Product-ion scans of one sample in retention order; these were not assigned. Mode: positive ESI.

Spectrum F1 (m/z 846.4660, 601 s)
574.4877 999
575.4911 850
548.4725 651
549.4761 547
573.4833 490
547.4665 361
829.7139 346
601.5085 182
550.4886 157
546.4568 153
600.5038 150
572.4733 148
551.4926 128
603.5220 96
576.5040 94
602.5186 92
577.5073 88
828.7097 66
811.7036 55
545.4529 52
571.4702 49
599.4971 46
263.2359 31

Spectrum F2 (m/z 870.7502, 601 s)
573.4807 999
599.4962 989
853.7165 899
870.7420 572
571.4664 430
575.4953 353
835.7100 191
601.5070 154
263.2359 146
337.2732 102
261.2209 89
311.2573 84
867.9581 83
237.2208 59
245.2259 57
575.0532 55
574.8505 51
597.4833 50
574.4916 47
319.2623 46
601.1037 44
575.2404 37
525.4630 34
617.5055 31

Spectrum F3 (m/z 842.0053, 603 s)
561.4858 999
547.4706 599
184.0725 593
573.4899 564
535.4698 461
575.4990 230
533.4445 216
601.5244 161
587.5180 143
823.7134 129
577.5189 113
544.5565 105
533.4753 104
535.4988 99
589.5096 99
587.4981 78
237.2249 69
549.4848 60
838.4312 50
832.7401 50
533.4637 48
743.0102 47
589.5298 42
571.6376 41
545.4538 40
603.5274 32
603.5496 32

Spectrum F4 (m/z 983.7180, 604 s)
789.6157 999
901.7227 791
195.0365 662
983.7152 569
788.6111 138
184.0725 89
825.6942 41
116.9708 32

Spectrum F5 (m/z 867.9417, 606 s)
587.4991 999
573.4858 911
561.4824 908
559.4695 307
808.5837 232
563.7853 142
599.4917 130
841.7080 127
551.5117 122
88.0762 110
601.5131 102
578.5239 100
184.0739 100
684.5994 94
611.8751 89
599.5190 88
603.5443 78
564.8096 76
547.4628 74
237.2178 70
601.5346 68
89.0816 68
575.5107 67
858.7109 58
585.4867 48
823.7107 46
339.2887 44
245.2315 44
692.6661 42
263.2351 39
580.5132 38
579.5196 38
850.7661 35
319.2663 32

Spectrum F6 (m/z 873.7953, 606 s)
576.5012 999
856.7375 949
575.4955 833
184.0738 789
574.4880 656
602.5149 547
601.5098 502
600.5024 485
573.4809 335
577.5085 317
599.4954 271
578.5098 244
604.5309 129
185.0765 124
572.4740 107
838.7249 99
603.5230 98
870.9341 97
598.4908 87
263.2346 39

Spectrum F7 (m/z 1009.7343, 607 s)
195.0357 999
1009.7338 874
815.6870 294
184.0717 69
851.6927 67
814.6958 45
116.9677 45
773.6769 34

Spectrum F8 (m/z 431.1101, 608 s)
237.0825 999
195.0352 758
116.9684 199
431.1094 49
134.9789 30

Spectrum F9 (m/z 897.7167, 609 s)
600.5030 999
880.7413 784
599.5005 621
602.5189 609
598.4889 593
601.5165 335
597.4847 319
862.7332 100
576.5031 53
261.2212 49
626.5201 48
894.8835 44
574.4883 39
263.2368 37
337.2730 33

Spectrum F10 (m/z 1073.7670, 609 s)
195.0354 999
1073.7640 696
116.9685 39

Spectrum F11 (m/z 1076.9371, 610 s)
1058.9197 999
1076.9309 291
632.6295 178
614.6198 86
264.2679 66

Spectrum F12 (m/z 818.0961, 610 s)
184.0739 999
547.4742 376
185.0752 169
760.5804 90
633.5749 82
519.4428 74
124.9986 73
429.0817 45

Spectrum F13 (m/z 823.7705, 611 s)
550.4851 999
551.4926 916
552.4957 744
549.4780 719
577.5093 443
578.5118 422
548.4742 349
524.4682 289
523.4637 284
576.5056 204
525.4773 185
522.4587 166
526.4798 132
806.7225 73
547.4707 70
579.5210 70
580.5252 61
521.4561 41
575.5020 38

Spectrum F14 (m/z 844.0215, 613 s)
184.0729 999
185.0799 90
547.4815 79
573.4790 65
841.9903 52
575.4808 43
827.6957 39
577.5021 32
577.5242 32
545.4545 32

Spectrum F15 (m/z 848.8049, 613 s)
577.5045 999
576.5014 967
575.4927 909
549.4778 668
574.4878 661
550.4877 636
551.4906 623
548.4725 542
831.7294 302
603.5235 271
573.4845 221
602.5198 199
547.4694 197
846.0317 57
813.7176 50
601.5160 49
605.5376 48
579.5191 41
263.2371 38
604.5333 37
578.5181 36
264.2407 32

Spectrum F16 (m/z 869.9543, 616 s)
563.5026 999
535.4680 701
561.4883 668
184.0742 660
575.5046 660
549.4870 603
589.5192 193
840.1500 98
834.7629 97
265.2534 91
537.4732 82
598.4964 74
589.4926 74
573.4897 61
571.4720 60
547.4519 59
537.4990 59
577.5190 49
547.4865 39
599.5095 37
598.5689 37
590.1667 37
237.2157 31

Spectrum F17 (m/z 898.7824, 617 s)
601.5128 999
881.7506 869
599.4978 778
898.7755 540
603.5272 270
863.7448 156
263.2375 116
339.2902 90
895.8997 76
603.1230 64
337.2747 62
261.2220 61
265.2533 57
602.9196 47
627.5327 45
245.2271 43
602.5514 42
601.1055 41
319.2640 35
525.4650 33
617.5120 32
603.3193 30

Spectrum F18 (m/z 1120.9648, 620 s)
1102.9496 999
1120.9557 426
658.6454 105
676.6567 94
926.7509 36

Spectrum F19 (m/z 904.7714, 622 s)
100.1133 999
624.4980 69
901.8351 57
83.0875 55
622.4875 50

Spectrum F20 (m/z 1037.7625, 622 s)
1037.7488 999
195.0365 951
879.7268 480
849.7720 201
854.7075 116
853.7064 108
843.6630 77
851.7750 70
855.7505 62
116.9696 59
577.5234 51
576.5504 51
850.8108 46
577.5580 38
894.6751 32
879.7651 31

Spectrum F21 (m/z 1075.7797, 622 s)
1075.7784 999
195.0365 952
881.7416 397
880.7368 53
116.9709 50
1057.9170 49
881.6973 44
881.7764 40
217.0204 40
848.7446 35
1057.8792 29

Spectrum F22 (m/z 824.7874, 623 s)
551.4927 999
550.4888 851
553.5077 353
552.5045 323
579.5235 287
549.4857 254
578.5203 213
524.4734 196
525.4763 194
523.4700 76
577.5144 57

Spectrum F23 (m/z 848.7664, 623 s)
575.4959 999
549.4806 969
577.5104 856
603.5284 431
848.7580 420
551.4984 354
831.7361 194
265.2516 68
577.0705 66
846.0430 64
239.2367 51
313.2732 48
237.2208 45
547.4686 40
339.2875 33
579.0936 33
573.6613 32
576.5071 30

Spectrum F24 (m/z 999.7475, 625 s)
195.0362 999
999.7512 852
939.7550 102
116.9681 60
900.7234 44
601.5021 33
575.4900 31

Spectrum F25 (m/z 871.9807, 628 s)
184.0736 999
600.4972 145
574.4830 112
185.0764 109
813.6902 80
573.4867 75
599.5018 69
854.7317 64
687.6306 37
686.6048 33

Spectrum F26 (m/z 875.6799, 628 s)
576.5007 999
575.4977 851
602.5167 840
578.5158 717
601.5136 649
604.5319 643
577.5134 599
603.5306 451
858.7556 402
872.9759 74
263.2367 66
840.7455 66
574.4879 56
265.2527 55
339.2889 43
313.2738 32
264.2400 31

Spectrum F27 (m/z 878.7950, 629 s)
878.7935 999
578.5122 260
579.5172 198
577.5082 188
604.5273 153
605.5331 133
580.5242 104
603.5243 95
576.5032 84
581.5239 73
606.5414 66
861.7672 48
602.5189 43
607.5441 40
575.4982 25
601.5111 16

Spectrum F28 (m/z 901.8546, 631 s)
602.5159 999
601.5121 912
604.5306 758
603.5287 641
884.7695 639
866.7617 116
600.5037 109
339.2893 82
263.2368 77
898.9081 75
265.2525 73
599.4999 54
340.2930 51
630.5502 44
606.5460 38
628.5338 38
266.2560 36

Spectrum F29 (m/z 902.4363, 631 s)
602.5178 999
603.5237 648
604.5336 616
601.5151 535
605.5381 290
885.7772 151
884.7728 111
600.5040 32

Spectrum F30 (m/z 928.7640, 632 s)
629.5411 999
911.7932 960
631.5553 820
630.5515 703
628.5355 695
601.5098 472
603.5261 422
600.5053 389
602.5199 321
605.5399 250
604.5358 248
627.5324 205
893.7828 117
184.0734 115
599.5007 115
633.5685 97
632.5682 80
925.8337 50

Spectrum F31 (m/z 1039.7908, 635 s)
845.6768 999
881.7515 861
195.0365 769
986.7637 71
844.6523 70
184.0717 56
116.9679 53
857.7355 46
877.7949 39
855.7538 37
851.8011 31

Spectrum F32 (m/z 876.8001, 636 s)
577.5125 999
603.5280 971
876.7903 498
859.7693 229
605.5394 203
575.5004 168
579.2772 106
579.0892 104
265.2530 101
579.4572 87
578.5269 85
605.1415 77
873.9868 74
578.8874 73
339.2895 55
579.6497 47
549.4854 46
239.2380 42
578.5515 40
313.2742 39
601.6034 35
604.5644 34
247.2431 31
575.6768 31

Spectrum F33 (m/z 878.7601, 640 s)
578.5184 999
579.5211 972
605.5377 795
604.5349 741
577.5153 534
603.5324 267
861.7773 110
576.5044 82
607.5543 56
606.5520 47
875.9789 44
580.5330 39
581.5370 39
265.2532 34
266.2562 30

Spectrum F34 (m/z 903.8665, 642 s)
604.5306 999
603.5273 911
886.7860 347
602.5186 288
606.5441 247
605.5527 230
601.5153 175
606.1447 93
576.5032 90
265.2522 82
630.5497 82
900.9160 67
339.2889 62
632.5651 53
606.3357 52
575.4994 51
266.2557 43
868.7753 41
340.2924 36
605.9339 35
629.5456 34

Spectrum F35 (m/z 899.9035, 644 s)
602.5190 999
600.5033 725
601.5175 487
882.7632 481
599.5023 333
184.0738 263
603.5293 131
604.5326 97
617.5475 77
600.6039 58
864.7497 40
185.0773 33

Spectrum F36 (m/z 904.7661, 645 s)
604.5328 999
605.5359 959
603.5294 607
887.7930 190
607.5529 152
606.5521 147
602.5199 145
901.9126 45
601.5160 43
265.2529 40
631.5555 40
577.5089 36
576.5042 35
266.2563 33
630.5507 30

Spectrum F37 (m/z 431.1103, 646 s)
237.0835 999
195.0362 756
116.9684 188
431.1117 69
134.9794 36

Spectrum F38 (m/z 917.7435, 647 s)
618.5493 999
617.5460 810
604.5340 719
603.5316 545
620.5664 302
602.5207 283
900.8037 237
601.5174 174
619.5670 172
590.5201 80
632.5661 67
616.5391 62
914.8830 50
589.5157 49
265.2531 40
631.5626 35
646.5809 34
615.5324 34

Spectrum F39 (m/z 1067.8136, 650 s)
873.7072 999
195.0361 223
909.7843 146
872.7111 111
184.0742 59

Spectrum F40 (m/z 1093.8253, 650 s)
1093.8237 999
195.0363 800
935.7839 110
899.7253 106
1028.8463 92
998.7737 53
935.8170 49
905.8450 48
1059.7488 40
116.9686 36
905.8323 31
1058.9457 27
997.7751 26
184.0740 24

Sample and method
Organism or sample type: Mus musculus
This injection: method: QTOF positive mode; material: sciatic nerve; genotype: db/+ heterozygote; time: 36 weeks of age; treatment: control diet; strain: BKS (C57BLKS/J)
Dataset: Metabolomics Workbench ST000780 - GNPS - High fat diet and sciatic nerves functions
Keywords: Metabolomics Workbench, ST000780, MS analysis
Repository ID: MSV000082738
